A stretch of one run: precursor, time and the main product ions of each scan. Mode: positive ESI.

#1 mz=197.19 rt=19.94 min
179.0710, 10000
108.9950, 2424
123.0651, 1678
94.9265, 1621
96.9166, 1428
141.0030, 844
151.0485, 759
154.9847, 699
136.9554, 645
169.1260, 641
127.0812, 440
110.9974, 396
151.9785, 382
180.1438, 340
80.9487, 316
154.1101, 297
121.1055, 294
98.9445, 259

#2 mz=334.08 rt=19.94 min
316.1452, 10000
315.1333, 9766
297.0859, 2954
287.1775, 2298
288.0911, 1930
289.0875, 1512
273.2230, 1420
272.2646, 1348
305.0365, 1308
316.9202, 1241
290.0208, 1063
271.1104, 1012
276.3106, 968
306.1767, 927
298.1386, 868
216.9932, 851
301.0611, 830
200.2452, 706

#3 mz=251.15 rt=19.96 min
191.0233, 10000
205.0643, 6904
233.1111, 6089
201.0746, 2998
200.1305, 2646
179.0565, 1798
189.0769, 1387
176.9763, 1238
148.9684, 1211
162.9806, 1167
203.0949, 1024
202.1052, 967
161.0860, 838
159.0707, 826
195.0046, 599
193.1292, 533
147.0762, 530
199.0953, 500

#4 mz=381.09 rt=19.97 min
363.0194, 10000
335.0845, 1218
345.2733, 1079
362.2125, 837
139.0065, 636
336.3104, 425
217.1281, 413
364.1436, 411
337.1484, 398
225.0113, 398
254.8288, 392
321.1131, 383
353.2912, 354
349.0945, 305
316.9937, 293
235.2134, 282
235.7929, 281
323.2209, 262

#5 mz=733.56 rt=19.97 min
715.0479, 10000
671.2392, 4897
715.6351, 3638
669.7465, 3206
653.1966, 2922
689.4070, 2854
605.4036, 2277
465.0428, 2231
341.3258, 2214
697.0165, 2166
589.2491, 1965
599.4704, 1791
690.0942, 1731
397.8665, 1655
676.0486, 1655
587.3430, 1636
615.0899, 1567
571.2237, 1392

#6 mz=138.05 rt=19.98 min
96.8917, 10000
96.0115, 9654
109.8704, 5818
120.0145, 3777
121.0946, 1204
135.1192, 858
108.9752, 789
108.0411, 701
110.8625, 524
94.8989, 518
94.1158, 359
83.0000, 129

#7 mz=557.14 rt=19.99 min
539.0058, 10000
521.1726, 2092
410.9807, 1650
511.3119, 1309
429.0276, 1221
493.0832, 767
512.1396, 646
412.1240, 638
393.2873, 581
520.1847, 443
522.1020, 415
494.5975, 383
539.7534, 373
288.2849, 363
466.9717, 360
475.3650, 356
315.1493, 349
392.1553, 334

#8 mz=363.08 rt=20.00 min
345.0438, 10000
235.1425, 1880
218.1675, 1616
217.0803, 1609
344.1184, 1361
327.0495, 1323
317.1563, 1211
303.2213, 954
236.0872, 814
281.1025, 643
299.0924, 627
276.8884, 605
289.0508, 598
302.2282, 551
331.1828, 548
175.1650, 504
346.2625, 504
188.9986, 490

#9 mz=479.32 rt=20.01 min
415.1050, 10000
416.0944, 3909
461.0496, 2649
397.3283, 793
462.2277, 424
443.2245, 369
351.1944, 349
435.2487, 321
333.0161, 307
433.3531, 283
369.1638, 276
417.1997, 245
314.9976, 239
398.1593, 221
268.7927, 205
419.1782, 184
407.2681, 177
236.9964, 166

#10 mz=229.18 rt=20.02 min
211.0882, 10000
201.1853, 2318
197.0533, 1986
193.1199, 1343
187.1155, 1243
182.9705, 1083
173.0033, 948
159.1015, 804
194.1101, 687
169.1392, 526
170.1024, 479
151.0291, 435
188.1114, 374
212.0474, 373
140.9771, 342
170.9202, 312
186.1693, 272
196.0885, 258

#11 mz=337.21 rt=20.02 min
319.1339, 10000
283.1167, 5273
265.1137, 1237
233.1844, 1165
215.2687, 995
301.0995, 912
287.1303, 772
251.0328, 623
305.0829, 555
291.1999, 515
279.0240, 367
173.2198, 303
237.2267, 288
273.1905, 261
235.0954, 219
249.1543, 217
209.1879, 187
267.0721, 184

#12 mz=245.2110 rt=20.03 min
228.0292, 10000
217.9597, 2463
202.0765, 1920
229.1575, 1804
204.0782, 1779
200.0106, 1696
186.0273, 1252
219.0537, 1183
187.0195, 1138
125.9580, 1069
188.1705, 1054
231.0310, 778
203.0205, 652
214.1818, 619
162.0223, 542
136.1378, 404
200.9521, 374
190.1389, 373

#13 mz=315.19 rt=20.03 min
297.0721, 10000
188.1010, 2233
269.0757, 1874
273.1692, 1791
279.1723, 1511
287.0909, 1212
251.1711, 1098
241.1718, 1096
217.1889, 1055
233.2247, 956
245.2117, 765
259.2296, 748
272.1209, 682
189.1633, 611
231.1665, 536
271.1147, 533
181.1679, 467
270.1265, 425

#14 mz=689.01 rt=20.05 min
671.2570, 10000
679.1277, 5425
670.1384, 4829
644.7516, 4084
653.7124, 3684
651.7173, 3318
642.1725, 3015
481.0104, 2607
643.1220, 2490
399.2173, 2487
609.1624, 2449
610.2321, 2357
644.1939, 2347
317.2546, 2316
661.5073, 2161
646.6898, 2152
503.0919, 2098
653.0768, 2058

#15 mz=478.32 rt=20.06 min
415.1347, 10000
460.1099, 2932
459.2077, 1326
461.0705, 1191
443.0921, 1161
397.2765, 1075
442.2271, 888
351.0991, 576
447.1142, 575
432.8523, 439
345.1591, 419
389.2427, 407
417.4168, 373
441.3154, 341
378.8890, 333
431.8999, 328
435.2133, 316
431.2077, 312

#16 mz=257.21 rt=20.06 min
239.0661, 10000
221.1172, 8125
203.1396, 3469
211.0893, 1160
240.2020, 872
183.1253, 786
215.1984, 742
199.2464, 599
214.0973, 561
229.2198, 560
212.0504, 533
197.1340, 502
198.0088, 461
157.1179, 442
179.0347, 398
173.1002, 379
169.0659, 377
175.0255, 334

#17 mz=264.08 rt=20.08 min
192.0212, 10000
207.9899, 2874
246.0240, 2527
164.0504, 2262
221.9810, 1737
183.1327, 1420
149.9166, 1357
154.0486, 979
136.0164, 926
165.0659, 677
218.1028, 630
180.0028, 622
236.0544, 600
204.1174, 418
182.1584, 415
152.0258, 392
190.0617, 382
139.9669, 362

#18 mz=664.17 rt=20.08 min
484.7895, 10000
645.0262, 9609
646.1183, 6284
647.2412, 3865
627.2748, 3054
629.2792, 2517
379.4456, 2507
411.3421, 2424
617.3790, 2086
611.0360, 1995
253.2008, 1952
643.5165, 1646
433.2451, 1635
619.2406, 1608
480.2159, 1453
646.7277, 1425
467.3315, 1366
321.3111, 1307

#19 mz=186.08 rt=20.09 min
167.9835, 10000
125.9365, 2761
144.0629, 2449
129.9319, 1323
141.8782, 939
139.9509, 686
124.0646, 538
127.0050, 470
138.0611, 374
128.0747, 316
101.9862, 261
88.1123, 247
146.0768, 247
158.0428, 240
59.9425, 229
112.0478, 209
171.1142, 156
153.9878, 150

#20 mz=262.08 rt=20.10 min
189.9296, 10000
206.0106, 2888
244.0649, 2361
220.0048, 1738
154.0398, 1724
164.0623, 1692
183.0761, 1431
165.0953, 915
243.0718, 742
147.8985, 740
177.9422, 508
216.0379, 479
232.2144, 461
152.1429, 398
140.0447, 390
215.2502, 382
219.1566, 354
202.0541, 339

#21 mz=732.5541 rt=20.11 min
714.1287, 10000
660.2068, 5137
688.3939, 3318
549.3180, 3086
331.1895, 2825
715.0646, 2698
545.0667, 1946
531.2720, 1799
659.5606, 1724
606.4130, 1539
336.2567, 1438
327.0366, 1404
374.1686, 1372
605.3919, 1242
673.2897, 1230
619.1972, 1229
488.9513, 1204
590.9464, 1169

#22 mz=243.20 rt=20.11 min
225.0764, 10000
207.1825, 1952
201.0183, 529
215.2474, 409
169.0658, 371
184.9807, 313
199.1912, 280
197.1836, 269
226.0912, 240
212.0233, 237
189.0226, 192
143.1369, 184
147.0973, 181
200.0259, 153
198.1040, 150
183.1597, 149
151.0800, 106
201.8851, 102

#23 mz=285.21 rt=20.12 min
267.0925, 10000
229.1076, 3655
249.1957, 1870
257.0990, 624
171.0571, 621
239.2594, 598
243.1775, 553
225.1551, 513
267.9741, 360
185.1055, 356
215.0229, 355
253.3079, 334
241.1275, 330
231.2239, 320
227.1864, 302
235.0767, 288
211.1649, 276
181.1163, 242

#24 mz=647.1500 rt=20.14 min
629.1561, 10000
628.3923, 4575
611.2001, 2539
603.1198, 1787
601.2535, 1771
531.3344, 1453
637.9885, 1398
518.1198, 1339
572.0115, 1133
481.5637, 1094
350.6972, 1065
602.1611, 1035
548.6907, 906
587.1289, 893
446.4956, 892
590.7974, 839
415.0052, 814
567.3429, 813

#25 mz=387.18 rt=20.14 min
369.1260, 10000
351.1886, 3630
349.2737, 2454
341.1238, 1913
259.2019, 1240
355.1773, 1240
343.2517, 1208
327.2530, 848
251.2254, 825
249.1752, 681
267.1603, 589
309.1235, 569
323.1421, 563
342.2256, 561
314.3321, 558
279.0049, 550
260.0960, 507
287.0046, 499

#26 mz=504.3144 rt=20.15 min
486.3024, 10000
487.1159, 7393
485.6823, 6777
469.2668, 3894
468.1928, 2920
233.1621, 2524
324.9498, 1952
459.2679, 1906
460.2774, 1735
423.1291, 1470
441.3836, 1361
357.9277, 1289
405.4156, 1254
377.2686, 1240
461.3343, 1186
475.3936, 1097
445.4865, 1094
424.1155, 1085

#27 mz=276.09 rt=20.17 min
258.0186, 10000
216.0549, 2749
257.0989, 2703
259.1321, 2656
230.0715, 1854
240.2269, 1710
243.8277, 1597
201.1969, 1353
188.9686, 1331
232.1625, 1171
147.0387, 1154
218.2173, 1141
233.9925, 1071
215.0290, 1056
220.0827, 997
161.0313, 981
238.9611, 930
247.8814, 823

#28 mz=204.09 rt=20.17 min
186.0365, 10000
125.9078, 5352
168.0872, 3152
148.0270, 945
162.0678, 746
137.9446, 673
187.0314, 537
189.2302, 492
161.0532, 475
144.0580, 370
176.0883, 363
134.1542, 298
118.9439, 246
147.0503, 220
135.8541, 190
175.1699, 186
133.1234, 180
121.9889, 140

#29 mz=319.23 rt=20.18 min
301.1632, 10000
273.1303, 2242
283.0955, 1370
302.1602, 986
275.2595, 941
259.2207, 813
291.2840, 726
240.9049, 575
234.9043, 512
237.2232, 429
236.1032, 365
255.1125, 358
245.1842, 350
145.1261, 334
199.1548, 333
263.1113, 317
257.1368, 289
203.1612, 276

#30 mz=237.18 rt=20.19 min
219.1063, 10000
177.0584, 1349
209.1058, 1028
181.1240, 1012
195.1349, 1008
164.9986, 931
191.1094, 853
162.9951, 659
167.2021, 607
201.1525, 595
220.2274, 573
122.9441, 567
222.0824, 434
193.0929, 407
147.0907, 406
205.1414, 376
178.0526, 326
195.9577, 312

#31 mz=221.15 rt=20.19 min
203.0408, 10000
179.0383, 9971
161.0349, 5132
137.0306, 4441
165.0766, 3003
193.1432, 2239
185.0254, 1937
175.0016, 1692
151.1245, 1655
163.0941, 1495
159.0621, 1340
121.0021, 957
177.0943, 809
119.0596, 793
145.0062, 742
204.2368, 734
99.0614, 715
123.0458, 693

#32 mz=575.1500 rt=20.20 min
557.2086, 10000
539.1175, 1549
331.1179, 1371
511.0362, 1260
555.9433, 1168
429.2790, 993
556.5684, 930
558.2745, 896
543.2799, 790
499.1019, 737
257.1390, 720
358.8590, 708
529.1122, 706
547.0131, 663
215.1619, 637
520.4532, 634
447.3745, 629
503.0927, 610

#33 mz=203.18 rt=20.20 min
147.0761, 10000
132.9839, 5010
161.0777, 4165
135.0439, 1852
118.9596, 1643
175.0884, 1423
185.1204, 948
104.9755, 761
122.9895, 734
186.0492, 635
106.9760, 626
121.0225, 624
109.1112, 511
94.9901, 494
157.0780, 374
158.8368, 323
80.9831, 306
143.0623, 170

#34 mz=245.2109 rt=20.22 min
227.0882, 10000
217.1676, 5894
203.1005, 3274
228.1034, 2583
199.1638, 2393
189.1283, 1633
185.0056, 1516
186.9891, 1088
209.1258, 938
213.1239, 928
167.1498, 923
218.1767, 872
230.1347, 826
201.0951, 732
165.0627, 568
159.0482, 518
186.1752, 485
200.2211, 484

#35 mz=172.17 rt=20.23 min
130.1162, 10000
116.0465, 4564
154.0175, 788
89.0621, 477
157.0862, 455
90.0478, 401
60.0488, 194
85.9935, 178

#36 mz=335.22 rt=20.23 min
317.1719, 10000
261.1554, 2229
299.1584, 1448
289.2029, 864
247.0673, 775
275.1458, 550
291.3589, 509
217.1308, 436
318.1472, 415
273.2542, 413
245.0137, 378
257.0970, 370
263.1879, 344
243.2023, 299
307.2777, 286
233.1376, 286
277.0968, 284
204.8850, 267

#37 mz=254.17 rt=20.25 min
204.1441, 10000
236.0764, 9282
203.1624, 4883
182.1014, 4707
148.1136, 3376
235.1437, 3335
220.0498, 3320
202.1818, 3296
181.0591, 2920
147.0170, 2908
195.0438, 2898
205.0992, 2617
201.1799, 2512
121.1343, 2271
162.1455, 2144
180.0926, 1884
149.0817, 1830
219.0313, 1816

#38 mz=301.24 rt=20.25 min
269.1892, 10000
283.1289, 7002
255.1861, 2568
251.1646, 1172
265.1696, 751
173.1389, 684
284.1837, 551
227.0339, 494
273.1014, 485
241.1262, 340
237.0473, 339
259.2470, 326
193.0222, 318
191.0879, 309
257.2634, 296
201.1353, 269
203.1766, 255
245.2034, 248

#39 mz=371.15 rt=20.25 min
339.1461, 10000
246.0631, 8213
353.1024, 5610
352.2416, 1837
354.1000, 1685
321.1590, 1376
325.2069, 1323
335.1718, 1268
326.0506, 921
244.9880, 812
309.2703, 759
357.2247, 644
327.0893, 616
311.0881, 537
334.2255, 526
294.9148, 515
297.0564, 391
214.0593, 352

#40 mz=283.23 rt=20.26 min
265.0857, 10000
251.2420, 1742
247.1888, 1120
237.0770, 1027
241.1511, 1013
255.2813, 782
210.9961, 706
233.2422, 601
215.1150, 567
205.0835, 454
266.1035, 428
173.1132, 388
209.1019, 359
200.1211, 337
201.0526, 327
223.1541, 318
225.1578, 314
203.1478, 296

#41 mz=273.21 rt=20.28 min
255.1480, 10000
245.1113, 2170
227.2149, 1993
231.0797, 792
237.1654, 792
217.0493, 790
215.0706, 763
213.0237, 659
256.1143, 535
229.1387, 532
241.2158, 444
189.0877, 431
187.1122, 428
230.2346, 393
185.2097, 387
210.9997, 362
202.8698, 356
201.2022, 354

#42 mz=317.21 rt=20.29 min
299.1310, 10000
271.0598, 1700
281.2183, 1279
289.1900, 688
235.0876, 584
236.1629, 516
257.2399, 450
239.1727, 408
275.0791, 394
253.1944, 359
285.1230, 335
189.1826, 318
273.2800, 306
259.1946, 287
173.0127, 270
205.1256, 262
215.1861, 244
211.0509, 239

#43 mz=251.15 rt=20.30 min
233.1004, 10000
191.0302, 8926
205.0615, 7559
201.1213, 3740
200.1248, 3582
179.0543, 2710
177.0849, 1661
163.0050, 1500
215.0593, 1282
203.1012, 1225
189.1262, 1191
223.1542, 789
232.0410, 694
193.1245, 637
208.9959, 598
187.1976, 528
159.1350, 513
234.1185, 461

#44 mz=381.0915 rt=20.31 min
363.0651, 10000
362.2186, 1665
235.2076, 1234
335.1208, 1018
345.0541, 1007
252.9641, 815
317.3602, 739
236.2591, 633
308.8449, 565
306.7680, 540
278.9927, 526
339.2801, 491
257.2833, 446
321.0461, 430
217.1089, 426
364.2358, 379
337.2438, 353
265.1154, 350

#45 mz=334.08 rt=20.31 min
316.1332, 10000
315.1094, 8172
298.2014, 2070
288.1659, 1646
289.0404, 1543
317.1589, 1480
306.1671, 1364
290.2637, 1301
287.0403, 1195
305.1971, 1164
277.1424, 1057
275.2298, 914
247.2013, 749
259.2472, 742
269.1844, 707
218.1094, 695
297.1676, 671
302.1394, 449

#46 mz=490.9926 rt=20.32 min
473.1364, 10000
472.2491, 4651
363.0107, 3315
445.1373, 1857
455.0856, 1689
447.2776, 781
474.2603, 780
456.2207, 747
344.9738, 744
446.0051, 733
444.4783, 730
463.2675, 683
454.1328, 677
441.1003, 655
433.1008, 586
407.2023, 582
421.2669, 572
437.3123, 553

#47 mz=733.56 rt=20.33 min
714.9585, 10000
715.5773, 6665
697.3395, 5894
671.2971, 4707
679.0292, 3979
717.0427, 3979
673.2131, 2925
724.1282, 2473
448.2443, 2166
689.1177, 1909
695.3627, 1765
335.3128, 1703
423.4478, 1685
619.2637, 1602
587.0320, 1571
358.3224, 1411
514.2075, 1382
726.6972, 1305

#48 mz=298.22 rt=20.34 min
280.1108, 10000
253.1024, 6260
281.1555, 3269
252.1824, 1261
279.3183, 1194
254.9574, 944
239.1620, 907
256.0308, 871
254.0435, 778
271.0567, 590
269.9077, 553
238.2822, 539
263.1901, 466
213.9373, 428
262.1923, 416
171.9878, 374
240.3016, 341
194.9844, 337

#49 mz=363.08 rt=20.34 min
345.0450, 10000
344.1878, 3762
235.1811, 2250
218.1558, 2112
327.1848, 1333
217.0852, 1272
317.2822, 969
303.1784, 949
175.1168, 938
321.0887, 834
147.1843, 792
249.0042, 751
331.1098, 729
236.1483, 709
318.1499, 699
305.2022, 698
165.0551, 641
230.0907, 596

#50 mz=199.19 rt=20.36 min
180.9768, 10000
139.0048, 3169
111.0018, 2586
157.0339, 2453
97.0191, 1865
171.1869, 1589
182.0594, 1547
143.0684, 1373
81.0047, 1275
163.0706, 1239
153.1381, 1231
98.0513, 1157
140.1203, 925
99.9869, 798
68.9903, 795
167.0759, 771
112.0655, 693
83.9704, 692

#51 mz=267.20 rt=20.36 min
249.0582, 10000
221.0480, 2554
231.0888, 1829
225.1194, 1545
239.0137, 1117
207.2220, 845
211.2469, 817
203.1134, 659
250.0098, 643
213.2358, 584
221.9711, 549
223.0927, 526
193.2367, 525
151.0468, 446
167.2128, 336
179.1809, 296
147.0569, 280
169.1903, 275

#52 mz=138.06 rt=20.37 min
95.9536, 10000
96.9255, 4983
119.9810, 4861
109.8999, 3118
121.0539, 1417
68.9400, 1290
94.9246, 638
111.0605, 526
93.9539, 305
82.8921, 250
109.0271, 196

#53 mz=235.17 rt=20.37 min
217.1129, 10000
179.0462, 5703
163.0021, 4536
189.0814, 3162
175.0879, 2305
193.0893, 1838
207.0284, 1663
191.1566, 1466
161.0693, 1443
177.0704, 1337
192.1021, 1298
146.9716, 1031
199.1261, 936
165.0349, 742
173.1086, 720
205.2641, 676
218.2082, 576
123.0668, 567

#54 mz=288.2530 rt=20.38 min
105.9328, 10000
227.1690, 5078
270.1427, 4927
87.9599, 1967
271.2227, 789
260.0857, 608
243.0919, 592
244.0288, 423
246.1372, 415
228.1530, 406
242.2996, 354
229.0993, 198
252.1817, 160
245.2660, 160
231.1007, 149
192.0817, 147
187.1357, 144
211.2433, 142

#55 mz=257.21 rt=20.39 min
239.1095, 10000
221.1349, 1794
240.0508, 1738
229.0841, 1654
225.1223, 1160
211.0923, 1147
199.0138, 812
203.2560, 795
213.1629, 726
215.1537, 717
173.0133, 703
230.2433, 605
216.1086, 523
201.1641, 481
182.9738, 479
238.2400, 441
200.1807, 313
189.0442, 295

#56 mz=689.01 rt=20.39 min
671.1847, 10000
670.0587, 7793
653.1421, 7368
652.3580, 6694
525.0745, 5791
644.2164, 5664
373.1222, 5200
627.3034, 4888
543.0906, 4707
401.1773, 4446
545.3129, 4429
643.1972, 4036
303.0829, 3887
629.3063, 3503
624.3804, 2927
599.5388, 2791
609.3530, 2620
346.0615, 2319

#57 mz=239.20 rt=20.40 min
221.0073, 10000
197.0443, 1791
203.0422, 1687
183.0770, 1362
211.1239, 1106
179.0882, 911
193.0603, 836
221.9823, 815
177.1659, 720
163.2042, 475
123.0228, 429
150.9351, 361
168.9820, 331
121.0465, 327
127.0721, 323
194.1323, 312
108.9978, 306
139.1053, 294

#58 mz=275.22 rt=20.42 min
257.0269, 10000
225.0914, 7227
239.0957, 1803
229.1604, 1083
243.0270, 981
207.0260, 557
215.1773, 518
233.0084, 499
258.0723, 454
219.0832, 372
217.2031, 322
200.9913, 322
173.2202, 314
246.8523, 312
159.0416, 287
211.1738, 285
186.9820, 248
221.0832, 233

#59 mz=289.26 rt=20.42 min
271.1716, 10000
105.9568, 5947
227.1506, 3057
228.2165, 2664
107.0940, 1646
87.9623, 1454
243.1189, 836
253.1611, 741
247.2335, 645
233.1711, 537
225.2706, 519
257.1782, 425
229.1609, 414
89.0212, 402
217.0362, 385
231.0675, 374
272.1026, 334
175.1668, 318

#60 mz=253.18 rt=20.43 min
203.0943, 10000
235.1013, 6582
147.0168, 3896
191.0405, 3569
181.0153, 2795
149.0659, 2722
177.0984, 2327
163.1177, 2175
201.1232, 1700
121.0042, 1676
135.0126, 1556
161.0868, 1508
195.1630, 1398
137.0562, 1364
219.1799, 1324
100.9614, 1281
183.0091, 1169
132.9839, 1123

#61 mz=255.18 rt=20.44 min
237.0779, 10000
151.0874, 4548
205.1842, 4153
108.9759, 1542
94.9245, 1525
198.9623, 1320
164.9975, 1234
209.0271, 1019
219.1809, 988
137.0963, 889
149.0560, 801
203.1261, 781
255.1773, 578
197.0690, 562
120.9822, 486
195.0033, 455
238.0430, 435
123.1068, 371

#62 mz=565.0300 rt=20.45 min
546.1019, 10000
547.3401, 7598
546.7213, 1981
519.3355, 1842
529.1961, 1760
520.4419, 1659
437.1463, 1461
501.1284, 1393
477.5237, 1116
483.0805, 1109
401.3170, 995
504.1028, 959
408.2327, 952
535.9095, 884
521.2411, 854
452.1295, 836
473.1152, 820
389.0611, 754

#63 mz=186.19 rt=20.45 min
167.9767, 10000
144.0236, 2288
126.0512, 1663
130.0232, 1394
116.0938, 1243
127.1275, 660
59.9758, 482
102.0789, 458
139.9754, 440
170.9694, 350
71.0710, 350
141.9637, 317
142.9932, 309
169.1714, 304
156.0427, 290
87.9808, 287
158.0847, 286
138.0195, 277

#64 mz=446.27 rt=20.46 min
401.1781, 10000
409.2783, 6016
410.2526, 4810
428.1051, 3206
429.1786, 1329
427.3185, 1047
430.7214, 730
432.1979, 663
383.1894, 593
400.1264, 544
411.0295, 428
375.3558, 427
318.1140, 408
418.1653, 368
359.3508, 347
388.2768, 339
389.3802, 308
384.4613, 305

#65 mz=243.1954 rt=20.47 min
225.1270, 10000
207.1094, 5781
189.1396, 1029
201.2101, 332
214.9586, 280
197.1193, 229
129.0706, 199
183.0531, 185
226.1744, 175
165.0825, 172
187.1906, 172
137.0293, 149
185.0609, 127
179.0009, 127
141.0705, 124
211.9944, 122
169.2078, 121
184.0509, 113

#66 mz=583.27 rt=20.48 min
383.1479, 10000
369.1617, 9443
423.1697, 7744
437.2337, 6694
565.0944, 5229
424.3060, 1732
455.2096, 1454
539.1392, 1382
503.2993, 1259
547.0757, 1002
566.0609, 851
564.1810, 776
237.0280, 679
537.2678, 626
457.1809, 615
438.0634, 579
520.2904, 579
551.1050, 559

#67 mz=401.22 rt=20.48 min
201.0219, 10000
255.1207, 6392
383.1064, 4192
183.1828, 1681
128.8535, 734
355.1314, 555
273.2194, 530
365.1013, 527
329.0370, 493
337.3094, 403
357.1805, 380
384.1338, 334
274.2801, 262
320.2568, 247
147.0011, 244
366.1252, 231
319.2448, 227
245.0123, 226

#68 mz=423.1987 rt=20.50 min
369.1186, 10000
277.0017, 4607
405.0752, 3992
223.0758, 2737
295.2337, 983
387.2380, 973
370.1246, 815
404.2821, 613
406.0732, 530
377.0753, 486
224.1202, 456
278.0038, 338
183.1724, 316
361.2461, 313
363.2494, 289
169.0581, 287
385.0601, 266
379.0841, 256

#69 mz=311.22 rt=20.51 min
293.1266, 10000
275.0982, 1381
265.2541, 1277
283.0600, 1075
269.1357, 1042
293.9933, 898
213.1597, 811
252.1635, 748
239.2649, 728
267.2057, 581
251.1364, 436
279.2169, 405
253.0695, 389
219.1070, 326
247.0241, 315
234.1937, 295
184.0597, 294
266.1164, 287

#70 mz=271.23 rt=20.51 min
225.0840, 10000
253.0964, 3308
243.0137, 1421
203.0333, 1261
207.1742, 956
215.0582, 772
229.1095, 725
147.0233, 723
235.0813, 568
183.1412, 324
211.1027, 322
227.1701, 315
217.1877, 312
189.1509, 285
213.0492, 261
239.0697, 247
253.9948, 184
173.1540, 167

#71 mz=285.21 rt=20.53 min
267.1431, 10000
249.0424, 1720
235.2276, 1497
225.0933, 748
241.2605, 714
243.2513, 665
239.0726, 564
197.1572, 523
223.1555, 518
211.0081, 466
268.0273, 429
229.1594, 421
189.0931, 405
194.9766, 348
257.2268, 327
253.1477, 302
208.9281, 282
207.0788, 247

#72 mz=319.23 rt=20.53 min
301.1217, 10000
273.0871, 1764
283.0579, 1401
301.9272, 950
259.1695, 659
245.1557, 560
257.2837, 399
250.9331, 385
228.9872, 368
189.1820, 352
163.1637, 339
276.2530, 320
219.1910, 316
277.0506, 308
231.0215, 305
233.0357, 296
291.2242, 281
275.2520, 280

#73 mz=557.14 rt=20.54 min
539.0522, 10000
520.8809, 3223
538.0984, 3164
393.0865, 2756
429.1886, 1810
513.2454, 1236
515.0792, 1230
525.1287, 1171
411.2523, 1129
412.1891, 814
520.0607, 789
540.0092, 776
376.1261, 776
503.1326, 760
479.9326, 723
458.2973, 715
476.5031, 651
435.2806, 639

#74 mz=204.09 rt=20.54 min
185.9784, 10000
125.9887, 5322
167.9251, 3101
138.0399, 673
161.9172, 651
189.0284, 498
144.0036, 393
175.1570, 378
146.0038, 345
176.0963, 289
147.1604, 236
148.1296, 217
160.9457, 199
134.1437, 191
122.0949, 127
163.0817, 125
158.1040, 117
171.9372, 109

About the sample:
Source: Ircinia campana
Instrument: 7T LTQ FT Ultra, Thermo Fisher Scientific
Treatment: exhalent seawater
Setting: near-shore hard bottom reef
Method: reverse phase LC, positive ESI, FT-ICR
Material: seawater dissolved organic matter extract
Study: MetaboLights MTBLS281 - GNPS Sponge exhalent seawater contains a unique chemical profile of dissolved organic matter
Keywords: Coral reef sea water
